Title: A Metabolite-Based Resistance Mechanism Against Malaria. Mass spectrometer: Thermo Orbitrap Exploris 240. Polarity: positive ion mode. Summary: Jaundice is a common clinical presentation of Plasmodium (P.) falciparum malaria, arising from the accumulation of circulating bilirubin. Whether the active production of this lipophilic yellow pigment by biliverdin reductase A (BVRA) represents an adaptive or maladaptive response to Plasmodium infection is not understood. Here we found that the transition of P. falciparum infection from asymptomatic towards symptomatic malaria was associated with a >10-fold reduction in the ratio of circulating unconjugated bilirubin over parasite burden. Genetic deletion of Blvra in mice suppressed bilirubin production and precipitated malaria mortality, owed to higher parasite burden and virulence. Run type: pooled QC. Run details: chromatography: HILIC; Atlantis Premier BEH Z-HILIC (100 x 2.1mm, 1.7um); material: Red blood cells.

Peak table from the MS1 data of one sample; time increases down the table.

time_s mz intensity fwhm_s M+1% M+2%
950 799.684 3.9e5 6 - -
950 779.517 3.7e5 6 - -
950 893.936 3.7e5 25 - -
950 850.392 3.4e5 15 - -
950 802.365 3.2e5 10 - -
950 888.174 3.2e5 13 - -
950 887.348 3.2e5 7 - -
950 840.888 3.0e5 14 - -
950 307.083 2.8e5 6 - -
950 797.999 2.7e5 8 - -
950 842.000 2.6e5 14 - -
950 793.946 2.5e5 15 - -
950 795.998 2.4e5 14 - -
950 889.467 2.1e5 17 - -
950 795.946 2.0e5 6 - -
950 842.055 2.0e5 12 - -
950 840.110 2.0e5 17 - -
950 93.464 2.0e5 62 - -
950 886.350 2.0e5 8 - -
950 98.968 1.8e5 18 - -
950 805.792 1.7e5 7 - -
950 688.730 1.7e5 9 - -
950 797.789 1.5e5 13 - -
950 795.051 1.4e5 12 - -
950 88.580 1.2e5 62 - -
950 88.550 9.7e4 43 - -
951 893.117 5.9e5 11 - -
951 893.057 5.6e5 6 - -
951 340.080 5.4e5 7 - -
951 794.894 5.2e5 4 - -
951 857.268 4.5e5 17 - -
951 889.645 4.5e5 8 - -
951 888.350 4.1e5 11 - -
951 889.940 3.8e5 18 - -
951 887.408 3.7e5 14 - -
951 779.791 3.6e5 15 - -
951 842.999 3.5e5 12 - -
951 844.163 2.7e5 13 - -
951 892.879 2.5e5 17 - -
951 797.895 2.4e5 7 - -
951 723.191 2.4e5 5 - -
951 846.996 2.4e5 53 - -
951 838.220 2.2e5 19 - -
951 837.164 2.1e5 22 - -
951 896.138 1.9e5 7 - -
951 844.942 1.9e5 16 - -
951 845.774 1.8e5 10 - -
951 93.470 1.7e5 68 - -
951 793.156 1.6e5 6 - -
951 651.114 1.6e5 17 - -
951 795.683 1.6e5 5 - -
951 847.107 1.5e5 5 - -
951 887.704 1.5e5 6 - -
951 837.272 1.5e5 12 - -
951 93.501 1.3e5 50 - -
951 93.457 9.9e4 26 - -
952 759.201 5.3e5 20 53 -
952 796.104 4.6e5 5 - -
952 840.665 3.5e5 7 - -
952 888.232 3.5e5 14 - -
952 842.888 3.3e5 9 - -
952 723.335 3.1e5 12 - -
952 838.664 3.1e5 22 69 -
952 887.997 3.1e5 30 - -
952 892.352 2.6e5 10 - -
952 714.809 2.3e5 12 - -
952 779.882 2.3e5 11 - -
952 799.736 2.2e5 11 - -
952 838.442 2.1e5 27 - -
952 758.600 1.9e5 9 - -
952 847.052 1.6e5 8 - -
952 887.526 1.5e5 7 - -
952 203.223 1.5e5 68 - -
952 74.060 1.4e5 366 - -
952 759.049 1.1e5 11 - -
953 838.943 4.0e5 13 - -
953 800.050 3.1e5 23 - -
953 840.777 2.8e5 13 - -
953 800.313 2.5e5 14 - -
953 896.525 2.3e5 24 - -
953 837.107 2.1e5 10 - -
953 796.526 2.1e5 12 - -
953 759.752 1.7e5 6 - -
953 895.347 1.0e5 6 - -
954 840.610 5.9e5 11 - -
954 840.444 5.3e5 6 - -
954 839.721 3.5e5 13 - -
954 850.557 2.3e5 6 - -
954 887.584 1.9e5 5 - -
955 759.301 5.6e5 10 - -
955 841.778 5.0e5 48 - -
955 890.352 5.0e5 10 - -
955 796.316 4.9e5 7 - -
955 779.608 3.9e5 25 - -
955 228.195 3.9e5 164 - -
955 838.997 3.1e5 12 - -
955 779.699 3.1e5 18 - -
955 839.110 2.8e5 20 - -
955 846.719 2.5e5 34 - -
955 837.051 2.3e5 7 - -
955 839.554 2.2e5 30 - -
955 688.502 2.0e5 19 - -
955 882.465 1.9e5 8 - -
955 794.315 1.6e5 8 - -
955 886.526 1.5e5 9 - -
955 835.774 1.5e5 9 - -
955 896.819 1.4e5 4 - -
955 794.472 1.3e5 10 - -
955 136.062 1.2e5 412 - -
956 843.388 5.6e5 4 159 -
956 857.468 5.1e5 11 - -
956 838.886 4.5e5 10 - -
956 842.166 3.6e5 18 - -
956 796.210 3.4e5 23 - -
956 889.704 3.4e5 41 - -
956 888.291 2.8e5 24 - -
956 896.702 2.5e5 12 - -
956 756.500 2.5e5 7 - -
956 893.878 2.3e5 15 - -
956 794.578 2.0e5 17 - -
956 892.820 2.0e5 30 - -
956 798.737 1.6e5 12 - -
956 889.231 1.5e5 11 - -
956 832.413 1.4e5 10 - -
956 837.773 1.2e5 6 - -
957 838.831 5.4e5 18 - -
957 759.601 5.0e5 12 - -
957 840.553 4.5e5 5 - -
957 892.939 3.1e5 24 - -
957 794.946 3.0e5 9 - -
957 893.761 2.2e5 30 - -
957 846.663 2.2e5 18 - -
957 888.468 1.9e5 7 - -
957 93.494 1.7e5 68 - -
957 843.054 1.7e5 6 - -
957 796.578 1.0e5 7 - -
957 128.070 9.5e4 9 - -
957 840.945 3.7e5 6 79 -
957 793.998 3.0e5 11 - -
957 893.586 2.3e5 13 - -
957 844.998 1.9e5 8 - -
957 805.742 1.4e5 5 - -
957 798.788 1.3e5 7 - -
958 721.144 4.3e5 21 - -
958 798.946 2.0e5 8 - -
958 896.879 2.0e5 16 - -
958 847.219 1.3e5 6 - -
959 837.832 3.0e5 7 - -
959 846.774 2.3e5 34 - -
959 758.650 2.2e5 15 - -
959 838.386 1.5e5 16 - -
959 428.036 1.5e5 48 - -
960 888.115 3.2e5 11 - -
960 841.889 3.0e5 24 - -
960 794.683 2.9e5 14 - -
960 838.053 2.7e5 42 - -
960 887.467 2.6e5 24 - -
960 796.474 2.4e5 32 - -
960 721.048 1.8e5 5 - -
960 805.792 1.7e5 8 - -
960 838.497 1.6e5 15 - -
960 857.068 1.3e5 8 - -
961 756.450 2.1e5 29 148 -
961 144.956 1.5e5 104 - -
961 795.051 1.4e5 9 - -
961 847.384 9.8e4 8 - -
962 757.602 3.8e5 12 - -
962 839.052 3.0e5 23 - -
962 758.350 2.5e5 8 - -
963 894.289 2.6e5 11 - -
963 756.550 2.1e5 19 - -
963 688.593 2.1e5 10 - -
963 896.761 2.0e5 33 - -
963 798.684 1.5e5 28 - -
963 800.524 1.5e5 13 - -
963 892.586 1.4e5 8 - -
963 793.052 1.2e5 5 - -
964 840.388 5.8e5 45 - -
964 896.407 2.5e5 13 - -
964 805.740 1.3e5 6 - -
964 793.102 1.2e5 6 - -
964 210.109 1.0e5 30 - -
964 802.047 9.8e4 13 - -
964 845.886 9.2e4 5 - -
964 251.185 8.2e4 9 - -
965 890.117 2.1e5 11 - -
965 838.609 2.0e5 21 - -
965 800.313 1.9e5 13 - -
965 892.703 1.7e5 9 - -
965 892.410 1.7e5 20 - -
965 805.635 1.7e5 40 - -
965 758.451 1.7e5 8 - -
965 762.298 1.4e5 11 - -
965 848.830 1.1e5 6 - -
965 837.662 1.0e5 11 - -
965 167.154 8.2e4 8 - -
966 891.235 4.4e5 9 - -
966 758.501 1.9e5 6 - -
966 839.609 1.8e5 23 - -
966 892.467 1.5e5 5 - -
